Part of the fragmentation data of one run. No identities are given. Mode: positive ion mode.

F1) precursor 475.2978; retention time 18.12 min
Peak;Peak m/z;RA %
1;165.1266;100.0
2;137.1347;32.5
3;275.1646;13.8
4;81.0708;11.6
5;107.0853;9.1
6;147.1183;8.9
7;301.1504;8.7
8;138.1398;7.8
9;247.1908;7.6
10;457.3183;7.1
11;166.1330;7.0
12;147.1524;6.9
13;458.3075;6.4
14;169.1031;6.1
15;95.0866;5.9
16;155.1517;5.9
17;440.2837;5.8
18;191.0652;5.7
19;148.1140;5.5
20;439.3406;5.4
21;121.1025;5.1
22;257.1532;5.1

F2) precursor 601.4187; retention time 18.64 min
Peak;Peak m/z;RA %
1;255.2096;100.0
2;301.2171;84.8
3;283.2069;47.5
4;256.2126;37.1
5;119.0893;34.0
6;157.0991;30.4
7;105.0656;29.9
8;199.1496;24.3
9;147.1145;20.1
10;159.1189;19.7
11;302.2202;19.7
12;219.1384;18.4
13;133.1015;17.9
14;93.0685;15.6
15;149.1335;15.5
16;163.1458;15.1
17;81.0672;13.9
18;95.0875;13.9
19;201.1605;13.7
20;265.1939;13.4
21;121.1022;13.3
22;257.2190;12.9

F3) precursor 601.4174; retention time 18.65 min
Peak;Peak m/z;RA %
1;255.2108;100.0
2;301.2155;84.3
3;119.0849;47.6
4;81.0684;45.9
5;105.0698;26.5
6;163.1456;25.2
7;245.1642;22.3
8;256.2128;22.2
9;159.1140;18.7
10;219.1368;18.2
11;149.1308;17.8
12;283.2100;17.1
13;107.0863;16.7
14;161.1322;14.6
15;233.1566;13.9
16;145.1033;13.7
17;121.0989;13.6
18;273.2188;13.5
19;95.0863;13.0
20;265.1923;13.0
21;135.1121;12.7
22;199.1506;11.9

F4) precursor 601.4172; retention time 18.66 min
Peak;Peak m/z;RA %
1;255.2129;100.0
2;301.2154;71.9
3;119.0866;56.2
4;159.1178;30.9
5;105.0721;28.3
6;133.0986;28.1
7;149.1315;27.5
8;283.2054;24.2
9;161.1326;19.6
10;256.2163;19.2
11;121.1001;17.7
12;81.0700;17.0
13;302.2208;16.4
14;135.1154;14.9
15;157.1000;14.8
16;147.1135;14.0
17;163.1461;13.9
18;120.0858;12.9
19;257.2174;12.6
20;95.0850;12.2
21;265.1892;11.6
22;109.1007;11.3

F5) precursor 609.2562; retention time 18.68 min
Peak;Peak m/z;RA %
1;287.2244;100.0
2;265.1911;85.7
3;377.2187;76.6
4;495.3668;70.1

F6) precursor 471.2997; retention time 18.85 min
Peak;Peak m/z;RA %
1;297.1492;100.0
2;85.0637;49.3
3;267.1766;30.4
4;333.1617;29.1
5;315.1586;28.2
6;351.2283;26.3
7;298.1548;21.8
8;333.2148;20.2
9;213.0888;19.7
10;277.1534;15.7
11;241.0930;14.0
12;316.1612;11.1
13;334.1766;10.0
14;214.0927;9.9
15;256.1035;9.1
16;291.1632;6.9
17;369.2376;6.9
18;123.0805;6.8
19;225.1572;6.8
20;268.1679;6.5
21;81.0650;6.4
22;264.1654;6.4

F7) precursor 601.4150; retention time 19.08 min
Peak;Peak m/z;RA %
1;301.2152;100.0
2;255.2088;75.5
3;119.0841;61.6
4;159.1183;57.2
5;283.2036;55.7
6;157.0995;54.7
7;233.1537;31.1
8;145.0979;28.1
9;105.0694;26.3
10;245.1505;22.0
11;81.0695;18.6
12;302.2227;17.0
13;109.1005;16.5
14;199.1440;15.2
15;185.1277;14.2
16;95.0853;13.5
17;265.1926;13.5
18;123.1162;13.5
19;256.2178;13.2
20;149.1324;13.1
21;227.1440;12.4
22;209.1357;11.3

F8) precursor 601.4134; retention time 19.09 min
Peak;Peak m/z;RA %
1;255.2091;100.0
2;301.2166;74.7
3;159.1154;73.4
4;119.0848;72.5
5;283.2047;59.5
6;157.1013;46.4
7;245.1559;44.2
8;227.1446;31.9
9;81.0678;31.0
10;199.1452;30.4
11;105.0707;28.0
12;145.1015;27.0
13;121.0991;23.3
14;256.2151;22.6
15;123.1165;22.4
16;107.0827;21.8
17;95.0863;20.8
18;149.1330;18.5
19;302.2167;18.3
20;209.1310;18.0
21;133.0988;17.6
22;233.1522;16.9

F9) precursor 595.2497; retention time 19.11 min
Peak;Peak m/z;RA %
1;251.1017;100.0
2;465.4914;98.5
3;352.3154;77.6
4;299.2094;73.1

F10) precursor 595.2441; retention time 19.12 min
Peak;Peak m/z;RA %
1;341.2462;100.0

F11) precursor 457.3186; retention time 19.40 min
Peak;Peak m/z;RA %
1;201.1665;100.0
2;145.0985;33.1
3;121.0630;23.9
4;159.1164;22.2
5;202.1657;19.0
6;173.1350;9.4
7;137.1333;9.3
8;174.1453;8.9
9;221.1416;7.7
10;145.1586;6.3
11;146.1065;6.3
12;109.1411;6.2
13;224.2246;6.2
14;147.1180;5.9
15;130.0877;5.7
16;131.0846;5.2
17;95.0947;5.1

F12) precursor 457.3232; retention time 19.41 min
Peak;Peak m/z;RA %
1;201.1650;100.0
2;145.1021;39.6
3;159.1183;17.9
4;137.1326;17.2
5;202.1687;14.0
6;131.0846;10.7
7;81.0644;10.6
8;85.0633;10.2
9;165.1407;9.4
10;173.1321;8.7
11;121.0691;8.3
12;117.0662;7.0
13;146.1011;6.4
14;199.1462;6.4
15;241.1544;6.3
16;163.1037;5.7
17;239.1601;5.5
18;213.1916;5.4
19;133.1082;5.3
20;138.1564;5.2
21;93.0663;5.1
22;204.1772;4.9

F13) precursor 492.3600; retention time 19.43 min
Peak;Peak m/z;RA %
1;201.1644;100.0
2;202.1652;23.2
3;121.0650;13.5
4;145.1013;13.2
5;159.1211;11.4
6;173.1310;9.5
7;119.0823;9.1
8;135.0485;5.3
9;137.1289;5.0
10;221.1518;4.6

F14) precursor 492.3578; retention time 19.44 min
Peak;Peak m/z;RA %
1;201.1652;100.0
2;221.1524;16.0
3;202.1652;14.4
4;121.0618;11.8
5;145.0976;11.1
6;173.1322;9.8
7;159.1103;7.3
8;457.3334;7.2
9;145.1288;5.9
10;202.2177;5.8
11;159.1812;4.1
12;222.2030;4.1

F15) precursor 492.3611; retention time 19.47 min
Peak;Peak m/z;RA %
1;201.1649;100.0
2;202.1666;21.5
3;121.0620;11.7
4;159.1279;7.0
5;221.1562;6.8
6;145.0941;6.3
7;175.1367;6.0
8;131.0909;5.4
9;81.0672;4.7
10;173.1332;4.4

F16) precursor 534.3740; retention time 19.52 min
Peak;Peak m/z;RA %
1;317.2107;100.0
2;299.2001;46.4
3;318.2177;20.9
4;281.1904;20.3
5;243.1350;18.1
6;195.1031;17.8
7;300.2135;13.4
8;161.1337;13.2
9;183.1354;12.7
10;201.1523;11.5
11;255.2106;11.5
12;199.1420;11.4
13;137.0588;11.1
14;253.2002;10.9
15;137.1307;10.3
16;197.1297;9.9
17;119.0849;9.2
18;231.1409;9.0
19;225.1455;8.4
20;107.0835;8.0
21;207.1479;7.7
22;254.1940;7.4

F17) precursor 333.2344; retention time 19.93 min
Peak;Peak m/z;RA %
1;93.0689;100.0
2;123.1162;89.4
3;121.1008;53.9
4;107.0855;50.5
5;81.0691;48.0
6;105.0681;36.0
7;133.1011;35.7
8;95.0858;26.2
9;159.1162;21.7
10;151.1104;20.0
11;135.1148;19.8
12;109.1027;17.4
13;199.1420;17.1
14;161.1279;14.8
15;119.0844;14.6
16;283.2067;12.2
17;67.0543;11.6
18;131.0863;11.5
19;91.0536;11.3
20;143.0844;11.1
21;134.1249;10.3
22;173.1313;9.6

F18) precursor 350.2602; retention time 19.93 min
Peak;Peak m/z;RA %
1;93.0697;100.0
2;123.1154;81.8
3;121.0999;51.0
4;107.0854;41.5
5;81.0692;34.0
6;179.1083;32.4
7;151.1097;29.4
8;133.1010;28.8
9;159.1159;23.2
10;95.0852;20.7
11;109.0996;20.0
12;255.2047;14.5
13;105.0716;13.9
14;134.1017;12.9
15;124.1207;12.6
16;137.0952;12.5
17;183.1389;12.1
18;283.2077;11.4
19;135.0791;11.3
20;119.0851;11.0
21;161.1321;10.3
22;199.1447;10.3

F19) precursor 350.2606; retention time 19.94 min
Peak;Peak m/z;RA %
1;93.0707;100.0
2;123.1169;97.2
3;81.0689;46.9
4;107.0859;42.1
5;121.1003;37.4
6;151.1104;36.7
7;105.0703;34.2
8;133.1021;30.2
9;159.1162;21.5
10;179.1045;20.2
11;301.2173;18.0
12;95.0856;16.5
13;183.1372;14.9
14;119.0854;14.1
15;109.1013;12.5
16;69.0707;11.6
17;161.1298;11.5
18;283.2106;11.4
19;157.1005;11.2
20;124.1247;10.1
21;147.1189;9.4
22;255.2114;9.2

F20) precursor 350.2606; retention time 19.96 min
Peak;Peak m/z;RA %
1;93.0693;100.0
2;123.1164;78.0
3;107.0847;33.8
4;121.1000;33.7
5;133.1004;26.2
6;151.1100;24.9
7;159.1166;24.1
8;81.0710;23.6
9;105.0700;18.5
10;179.1055;18.3
11;109.1000;15.3
12;119.0841;14.0
13;161.1272;13.3
14;147.1147;12.2
15;95.0853;11.1
16;157.1009;10.8
17;124.1191;10.7
18;161.1020;10.1
19;283.2064;9.9
20;255.2079;8.8
21;94.0776;8.5
22;135.0812;7.3

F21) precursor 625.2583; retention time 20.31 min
Peak;Peak m/z;RA %
1;538.2540;100.0
2;608.3087;74.2
3;522.2620;71.0
4;421.3562;64.5
5;608.2278;63.4
6;565.2432;62.3
7;107.0806;54.8
8;209.1030;53.8
9;607.2547;53.8
10;537.3050;52.7

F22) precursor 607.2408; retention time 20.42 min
Peak;Peak m/z;RA %
1;201.1583;100.0
2;547.2158;100.0
3;303.2010;77.9
4;237.1781;71.4
5;135.1160;64.9
6;318.1804;64.9
7;517.4421;63.6

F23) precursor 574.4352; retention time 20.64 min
Peak;Peak m/z;RA %
1;317.2137;100.0
2;299.2014;60.2
3;318.2139;42.4
4;281.1888;12.4
5;300.2169;12.4
6;205.1953;10.9
7;243.1376;10.9
8;255.2089;9.5
9;207.1371;8.9
10;195.1059;8.7
11;231.1320;6.7
12;295.2195;6.3
13;319.2198;6.2
14;225.1630;6.0
15;283.1859;5.7
16;219.1736;5.6
17;253.1990;5.5
18;299.2919;5.2
19;338.2157;5.2
20;175.1456;5.1
21;375.1017;5.0

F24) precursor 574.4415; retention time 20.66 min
Peak;Peak m/z;RA %
1;317.2115;100.0
2;299.2004;41.2
3;318.2161;26.2
4;300.1975;11.6
5;255.2145;11.2
6;300.2388;9.8
7;121.0996;7.5
8;207.1342;7.3
9;119.0824;6.9
10;253.1951;6.8
11;243.1379;6.6
12;205.1958;6.4
13;107.0848;6.3
14;199.1474;5.9
15;301.2182;5.5
16;195.0995;5.2
17;167.1203;4.6
18;105.0822;4.4
19;123.1196;4.4
20;157.0962;4.4
21;135.0750;4.1
22;151.1064;4.1

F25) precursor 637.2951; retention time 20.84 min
Peak;Peak m/z;RA %
1;581.2401;100.0
2;582.2468;37.1
3;582.3730;14.4
4;525.1736;13.8
5;393.0846;12.6
6;317.2193;9.9
7;583.2527;7.4
8;285.2164;7.1
9;285.2731;6.7
10;161.1321;6.4
11;81.0746;6.2

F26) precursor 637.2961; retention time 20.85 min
Peak;Peak m/z;RA %
1;637.3042;100.0
2;581.2380;88.9
3;582.2484;28.7
4;525.1762;10.8
5;583.2231;8.1
6;393.0958;7.3
7;303.2242;7.1
8;335.2044;6.3
9;135.1623;5.6
10;337.0181;5.0
11;581.4214;4.8

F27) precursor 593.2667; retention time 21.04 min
Peak;Peak m/z;RA %
1;593.2744;100.0
2;591.2552;14.2
3;591.3297;4.2
4;237.2031;4.1
5;109.1011;3.5
6;119.0846;3.0
7;105.0696;3.0
8;534.7258;2.7
9;201.1710;2.6
10;533.2686;2.6
11;321.2336;2.4
12;534.2458;2.4

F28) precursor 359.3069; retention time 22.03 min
Peak;Peak m/z;RA %
1;71.0839;100.0
2;95.0860;82.1
3;81.0697;48.1
4;85.1023;38.2
5;109.1011;31.2
6;83.0854;28.0
7;67.0531;26.0
8;69.0685;19.2
9;97.1002;19.2
10;267.2677;19.0
11;111.1148;16.5
12;113.1304;13.0
13;341.3076;12.9
14;123.1166;12.0
15;285.2800;11.5
16;99.1166;10.8
17;137.1315;9.0
18;249.2491;8.6
19;151.1421;8.0
20;57.0710;6.9
21;72.0867;6.7
22;110.1066;6.1

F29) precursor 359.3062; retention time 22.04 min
Peak;Peak m/z;RA %
1;71.0846;100.0
2;85.1007;89.8
3;95.0846;78.4
4;109.1003;52.1
5;81.0703;44.1
6;83.0850;33.2
7;97.0996;32.4
8;123.1173;22.8
9;267.2659;22.0
10;111.1163;20.6
11;341.3051;17.0
12;69.0695;16.3
13;67.0552;10.9
14;285.2721;9.5
15;137.1300;8.9
16;99.1215;8.1
17;96.0881;8.0
18;342.3166;7.9
19;113.1313;7.6
20;72.0856;7.2
21;57.0721;6.6
22;249.2629;6.4

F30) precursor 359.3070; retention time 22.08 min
Peak;Peak m/z;RA %
1;71.0844;100.0
2;95.0858;83.7
3;85.1012;69.6
4;109.1000;39.8
5;81.0694;30.0
6;83.0856;28.5
7;97.1025;27.4
8;67.0524;20.7
9;267.2715;18.1
10;99.1156;17.4
11;137.1321;16.3
12;341.3035;15.5
13;285.2779;11.8
14;69.0698;11.4
15;111.1147;11.2
16;123.1157;11.1
17;96.0900;9.1
18;249.2573;7.2
19;113.1315;6.0
20;127.1450;5.3
21;85.0615;5.1
22;86.1198;4.8

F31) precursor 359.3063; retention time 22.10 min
Peak;Peak m/z;RA %
1;71.0848;100.0
2;95.0841;90.1
3;85.1021;86.3
4;109.1007;58.3
5;83.0849;38.1
6;97.1009;37.3
7;81.0693;34.0
8;111.1160;21.8
9;69.0688;17.7
10;123.1180;13.9
11;99.1181;12.5
12;267.2719;12.3
13;137.1332;11.8
14;341.3072;11.8
15;285.2734;10.6
16;96.0924;9.6
17;86.1032;8.5
18;67.0522;8.4
19;249.2665;7.9
20;72.0888;6.2
21;141.1574;5.9
22;68.0589;5.7

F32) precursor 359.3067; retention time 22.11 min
Peak;Peak m/z;RA %
1;71.0846;100.0
2;85.1012;56.0
3;109.1018;42.4
4;95.0853;36.4
5;81.0689;31.0
6;83.0841;25.7
7;97.1006;22.7
8;69.0668;18.2
9;123.1132;18.0
10;113.1336;15.3
11;111.1156;14.7
12;137.1326;14.3
13;99.1175;13.8
14;341.2999;13.5
15;267.2621;12.7
16;67.0540;12.4
17;86.1055;11.9
18;285.2831;10.5
19;107.0782;6.5
20;268.2858;6.2
21;342.3253;6.2
22;125.1358;6.0

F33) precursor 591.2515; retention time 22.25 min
Peak;Peak m/z;RA %
1;201.1628;100.0
2;313.2707;72.4
3;259.2055;69.4
4;257.1496;53.1
5;257.2147;51.0

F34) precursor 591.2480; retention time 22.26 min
Peak;Peak m/z;RA %
1;201.1545;100.0
2;203.2140;94.2
3;109.1095;79.7

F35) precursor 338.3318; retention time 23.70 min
Peak;Peak m/z;RA %
1;97.1007;100.0
2;83.0864;83.5
3;69.0696;74.7
4;114.0910;42.2
5;95.0872;41.9
6;81.0674;37.7
7;71.0849;37.1
8;135.1169;37.1
9;100.0760;32.4
10;111.1182;31.3
11;121.1001;31.0
12;109.1016;28.8
13;85.1003;23.6
14;149.1350;21.9
15;111.0793;21.5
16;163.1479;21.4
17;67.0544;20.1
18;125.0939;18.8
19;79.0522;16.5
20;86.0594;15.2
21;128.1074;15.2
22;123.1140;14.6

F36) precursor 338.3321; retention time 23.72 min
Peak;Peak m/z;RA %
1;83.0845;100.0
2;97.1008;83.7
3;69.0693;77.6
4;81.0693;43.8
5;95.0860;42.7
6;111.1167;38.4
7;114.0902;35.9
8;100.0746;35.0
9;109.1000;34.5
10;71.0847;31.1
11;111.0793;30.3
12;128.1064;29.9
13;121.1027;29.0
14;135.1165;28.7
15;93.0696;23.0
16;85.1012;21.2
17;123.1165;20.2
18;125.0954;19.6
19;86.0590;19.4
20;67.0541;19.3
21;97.0666;18.7
22;149.1296;18.6

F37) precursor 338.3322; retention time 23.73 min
Peak;Peak m/z;RA %
1;83.0855;100.0
2;97.1011;92.9
3;69.0694;81.7
4;95.0849;57.4
5;111.1160;50.6
6;100.0749;47.3
7;135.1168;44.4
8;81.0699;43.9
9;114.0921;42.7
10;71.0854;39.8
11;85.0998;37.3
12;121.1018;31.6
13;109.1007;29.5
14;97.0642;29.4
15;128.1055;26.0
16;111.0805;26.0
17;107.0860;25.9
18;139.1105;24.1
19;149.1311;21.7
20;86.0591;20.7
21;123.1170;18.2
22;67.0534;18.0

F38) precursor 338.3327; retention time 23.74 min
Peak;Peak m/z;RA %
1;83.0855;100.0
2;69.0695;79.7
3;97.1011;79.3
4;114.0912;48.0
5;71.0836;45.9
6;100.0753;42.5
7;95.0854;41.6
8;81.0693;39.3
9;135.1156;36.1
10;111.1167;34.0
11;121.1013;31.4
12;109.0997;30.0
13;111.0811;28.3
14;86.0583;26.5
15;93.0688;25.6
16;97.0636;24.8
17;128.1068;24.8
18;85.1003;23.6
19;149.1322;21.7
20;125.0987;17.8
21;107.0852;17.1
22;67.0537;16.0

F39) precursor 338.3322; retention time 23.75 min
Peak;Peak m/z;RA %
1;83.0846;100.0
2;97.1011;83.9
3;69.0690;75.8
4;95.0850;55.2
5;81.0685;42.1
6;100.0751;40.7
7;71.0845;38.9
8;114.0906;36.3
9;135.1156;34.3
10;111.1172;33.8
11;85.0997;32.7
12;121.1000;26.8
13;86.0583;24.5
14;128.1072;24.2
15;97.0645;23.4
16;93.0694;23.1
17;107.0861;22.4
18;149.1342;21.1
19;125.0953;20.0
20;111.0796;19.9
21;67.0541;18.2
22;109.1021;17.1

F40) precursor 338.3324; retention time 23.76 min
Peak;Peak m/z;RA %
1;97.1008;100.0
2;83.0853;95.5
3;69.0691;86.6
4;71.0848;47.9
5;100.0749;47.8
6;95.0855;45.6
7;114.0916;43.1
8;135.1157;35.4
9;81.0702;33.6
10;97.0647;31.7
11;111.0794;31.5
12;111.1184;30.4
13;85.0999;27.3
14;121.1013;26.3
15;128.1062;26.2
16;109.1006;24.6
17;125.0962;20.9
18;107.0847;18.5
19;123.1154;16.8
20;149.1321;16.6
21;86.0600;15.9
22;93.0685;14.9

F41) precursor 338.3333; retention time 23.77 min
Peak;Peak m/z;RA %
1;83.0851;100.0
2;97.1008;90.6
3;69.0693;70.7
4;111.1150;57.4
5;81.0694;51.0
6;95.0855;46.2
7;114.0915;37.4
8;71.0843;34.3
9;109.1010;33.5
10;135.1160;31.1
11;149.1315;26.5
12;100.0760;26.3
13;85.0997;25.8
14;111.0800;23.5
15;121.1020;23.4
16;97.0651;21.8
17;125.0942;18.5
18;93.0687;17.7
19;128.1071;16.4
20;139.1129;16.3
21;107.0862;15.5
22;142.1219;15.0

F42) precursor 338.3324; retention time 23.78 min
Peak;Peak m/z;RA %
1;83.0851;100.0
2;97.1009;97.4
3;69.0706;75.4
4;95.0858;48.4
5;81.0698;45.5
6;97.0638;42.9
7;100.0753;40.3
8;114.0912;38.0
9;135.1152;35.5
10;109.1015;34.8
11;71.0847;33.6
12;93.0686;31.4
13;86.0578;29.1
14;111.1163;29.1
15;121.1001;28.2
16;125.0955;27.2
17;85.1001;25.9
18;107.0843;24.1
19;111.0798;21.8
20;128.1054;18.4
21;67.0556;15.6
22;139.1095;15.6

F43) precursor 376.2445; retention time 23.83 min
Peak;Peak m/z;RA %
1;292.1975;100.0
2;302.1853;73.4
3;293.1930;67.5
4;209.1378;48.0
5;339.0422;41.6
6;358.2503;38.3
7;303.1910;31.8

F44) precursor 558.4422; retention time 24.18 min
Peak;Peak m/z;RA %
1;319.2267;100.0
2;301.2168;37.7
3;123.1151;29.2
4;320.2328;28.3
5;197.1172;22.6
6;205.1923;21.4
7;93.0681;17.5
8;151.1123;14.1
9;302.2214;13.7
10;336.2538;12.5
11;283.2077;6.9
12;257.2263;5.2
13;159.1094;5.1
14;179.1049;5.1
15;206.1982;5.0
16;337.2552;4.7
17;133.0983;4.6
18;255.2199;4.4
19;198.1152;4.3
20;209.1500;4.2
21;124.1232;4.1
22;149.1338;4.0

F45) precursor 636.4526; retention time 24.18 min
Peak;Peak m/z;RA %
1;301.2169;100.0
2;255.2106;99.5
3;119.0842;28.9
4;283.2076;26.5
5;105.0683;24.4
6;302.2186;20.4
7;256.2135;19.3
8;157.0993;16.2
9;81.0682;14.6
10;159.1207;12.8
11;219.1371;12.6
12;303.2214;11.1
13;163.1442;10.6
14;147.1149;10.4
15;123.1127;9.6
16;149.1303;9.5
17;245.1520;9.2
18;83.0859;8.6
19;145.1019;8.4
20;131.0860;8.2
21;273.2189;8.2
22;139.0761;7.9

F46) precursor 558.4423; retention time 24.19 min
Peak;Peak m/z;RA %
1;319.2237;100.0
2;301.2162;56.6
3;205.1933;27.7
4;151.1108;27.5
5;197.1180;27.5
6;123.1152;27.0
7;320.2259;23.3
8;93.0693;19.0
9;336.2523;17.2
10;302.2207;13.8
11;273.2242;9.3
12;149.1325;8.4
13;255.2111;8.3
14;169.1228;8.2
15;121.0983;8.1
16;179.1058;6.9
17;133.0992;6.6
18;119.0822;6.2
19;283.2050;6.1
20;257.2255;5.5
21;198.1203;5.2
22;124.1193;4.7

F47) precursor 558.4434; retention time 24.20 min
Peak;Peak m/z;RA %
1;319.2264;100.0
2;301.2149;42.3
3;197.1150;30.4
4;320.2263;29.1
5;205.1950;28.2
6;151.1123;25.9
7;123.1169;22.4
8;336.2544;13.9
9;93.0691;13.6
10;302.2183;10.9
11;273.2175;9.3
12;255.2157;7.5
13;149.1302;7.0
14;119.0829;5.8
15;179.1024;5.5
16;283.2001;4.9
17;206.2017;4.7
18;159.1208;4.1

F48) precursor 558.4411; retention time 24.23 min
Peak;Peak m/z;RA %
1;319.2249;100.0
2;301.2151;45.4
3;197.1164;27.2
4;205.1954;26.8
5;123.1164;22.7
6;151.1114;21.2
7;320.2333;19.4
8;93.0708;15.2
9;302.2180;12.6
10;336.2505;12.2
11;255.2048;7.0
12;179.1054;5.9
13;159.1120;5.8
14;273.2211;5.2
15;221.1848;4.9
16;124.1241;4.7
17;206.2008;4.6
18;283.1980;4.5
19;149.1373;4.3
20;109.0972;4.3

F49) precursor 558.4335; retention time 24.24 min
Peak;Peak m/z;RA %
1;319.2253;100.0
2;301.2155;42.6
3;205.1947;21.8
4;197.1172;21.8
5;123.1175;20.4
6;320.2285;18.5
7;151.1104;17.8
8;336.2565;16.6
9;93.0716;13.4
10;302.2206;11.2
11;273.2237;7.0
12;159.1188;6.9
13;165.1261;6.3
14;283.2023;5.6
15;109.0994;5.3
16;255.2097;4.9
17;149.1320;4.6
18;198.1235;4.6
19;81.0693;4.3
20;95.0840;4.2
21;152.1134;4.2

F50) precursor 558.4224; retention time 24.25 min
Peak;Peak m/z;RA %
1;319.2261;100.0
2;301.2165;49.2
3;320.2260;31.2
4;205.1920;29.4
5;197.1141;28.7
6;123.1166;27.2
7;151.1114;21.8
8;93.0690;17.4
9;336.2531;13.1
10;302.2217;11.1
11;283.2081;7.5
12;206.1920;7.3
13;321.2439;6.8
14;95.0833;6.5
15;169.1201;6.5
16;119.0866;6.3
17;107.0857;6.1
18;133.1001;6.0
19;255.2061;6.0
20;255.2379;5.9
21;161.1317;5.7
22;135.1151;5.4

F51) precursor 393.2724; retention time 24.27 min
Peak;Peak m/z;RA %
1;376.2557;100.0
2;377.2630;27.8
3;378.2730;4.3

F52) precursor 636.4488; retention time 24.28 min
Peak;Peak m/z;RA %
1;301.2178;100.0
2;119.0847;49.9
3;255.2075;34.8
4;283.2018;33.6
5;157.1017;22.9
6;159.1165;20.8
7;133.0964;18.2
8;256.2184;17.3
9;319.2265;17.3
10;302.2245;15.6
11;233.1455;12.2
12;284.2033;12.2
13;265.1928;12.1
14;145.1018;11.4
15;93.0681;10.6
16;197.1192;10.1
17;257.2675;9.8
18;273.2134;9.5
19;160.1200;9.4
20;149.1310;9.1
21;199.1501;8.9
22;69.0706;8.8

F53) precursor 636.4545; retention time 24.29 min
Peak;Peak m/z;RA %
1;301.2170;100.0
2;119.0865;42.8
3;255.2076;42.4
4;157.1009;37.6
5;159.1170;33.1
6;319.2216;30.4
7;283.2089;29.2
8;245.1535;24.8
9;302.2208;19.5
10;123.1165;13.3
11;320.2315;12.6
12;219.1416;11.8
13;233.1555;11.7
14;227.1560;11.7
15;161.1331;11.5
16;133.1004;10.9
17;187.1453;10.9
18;145.0968;10.9
19;121.0975;9.8
20;197.1186;9.5
21;109.1008;9.3
22;265.1966;8.4

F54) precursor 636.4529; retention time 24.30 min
Peak;Peak m/z;RA %
1;301.2149;100.0
2;119.0840;47.0
3;157.0988;47.0
4;255.2076;46.0
5;283.2103;42.2
6;159.1136;33.9
7;145.1000;32.6
8;302.2145;24.6
9;319.2208;21.8
10;199.1445;21.3
11;245.1599;17.5
12;233.1510;17.4
13;265.1943;15.2
14;105.0691;14.2
15;219.1389;13.7
16;256.2191;13.5
17;284.2027;11.5
18;209.1375;11.3
19;149.1322;11.2
20;123.1133;11.0
21;185.1293;11.0
22;107.0831;10.2

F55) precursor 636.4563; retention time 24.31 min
Peak;Peak m/z;RA %
1;301.2146;100.0
2;255.2091;69.4
3;119.0835;58.2
4;283.2115;42.9
5;319.2238;34.6
6;159.1140;32.8
7;157.1013;30.2
8;302.2189;29.5
9;105.0688;19.7
10;81.0672;18.0
11;133.0991;17.5
12;151.1036;15.1
13;245.1588;14.1
14;257.2307;13.1
15;197.1136;11.5
16;145.1041;11.4
17;209.1364;11.3
18;160.1196;10.3
19;231.1290;10.2
20;191.1281;9.8
21;149.1324;9.7
22;227.1425;9.4

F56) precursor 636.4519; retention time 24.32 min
Peak;Peak m/z;RA %
1;301.2119;100.0
2;159.1148;52.0
3;255.2076;51.6
4;119.0875;36.1
5;157.1017;34.4
6;283.2066;28.6
7;145.0988;17.2
8;284.1995;16.9
9;319.2329;16.3
10;199.1457;14.7
11;302.2203;14.7
12;123.1157;14.4
13;227.1426;13.5
14;133.0992;11.9
15;301.3030;11.7
16;151.1111;11.5
17;265.2012;11.4
18;149.1245;11.0
19;233.1526;11.0
20;245.1503;10.4
21;158.1016;9.1
22;141.0899;8.8

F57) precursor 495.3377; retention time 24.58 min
Peak;Peak m/z;RA %
1;495.3403;100.0
2;179.1032;10.1
3;135.1115;6.5

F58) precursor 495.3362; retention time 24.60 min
Peak;Peak m/z;RA %
1;495.3406;100.0
2;179.1090;6.3
3;216.2118;4.5

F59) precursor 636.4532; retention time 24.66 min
Peak;Peak m/z;RA %
1;301.2165;100.0
2;255.2084;59.5
3;119.0853;31.7
4;302.2150;26.3
5;283.2014;26.1
6;319.2249;24.2
7;256.2140;21.9
8;199.1474;16.3
9;145.1016;14.2
10;149.1311;12.5
11;95.0839;11.6
12;159.1162;11.6
13;133.0996;11.3
14;213.1611;11.3
15;147.1127;11.2
16;265.1935;11.1
17;233.1585;10.2
18;219.1401;10.0
19;157.0980;9.8
20;120.0844;8.8
21;320.2404;8.7
22;225.1628;8.4

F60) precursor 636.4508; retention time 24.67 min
Peak;Peak m/z;RA %
1;301.2153;100.0
2;255.2120;64.9
3;119.0854;44.3
4;283.2038;41.5
5;302.2180;37.9
6;256.2116;27.1
7;105.0688;20.0
8;319.2271;19.4
9;161.1317;17.8
10;157.0983;16.8
11;320.2239;15.7
12;93.0700;14.1
13;245.1575;12.3
14;81.0670;11.7
15;199.1470;10.9
16;191.1320;10.2
17;133.1039;10.1
18;159.1222;10.1
19;257.2193;10.1
20;109.0986;10.0
21;246.1668;10.0
22;209.1487;9.8

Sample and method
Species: Eremophila miniata
Instrument: micrOTOF-Q II
Study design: Leaf extracts of 291 species and subspecies of the plant tribe Myoporeae, mainly Eremophila, were profiled by untargeted LC-MS/MS to build a molecular network of chemical diversity. Samples are grouped by phylogenetic clade, leaf traits, pollination, distribution and traditional use. Pooled QC samples are included.
Preparation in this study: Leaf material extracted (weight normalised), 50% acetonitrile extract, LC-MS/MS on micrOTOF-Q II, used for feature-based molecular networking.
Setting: eremean
Material: leaf extract
Phylogenetic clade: h10
Data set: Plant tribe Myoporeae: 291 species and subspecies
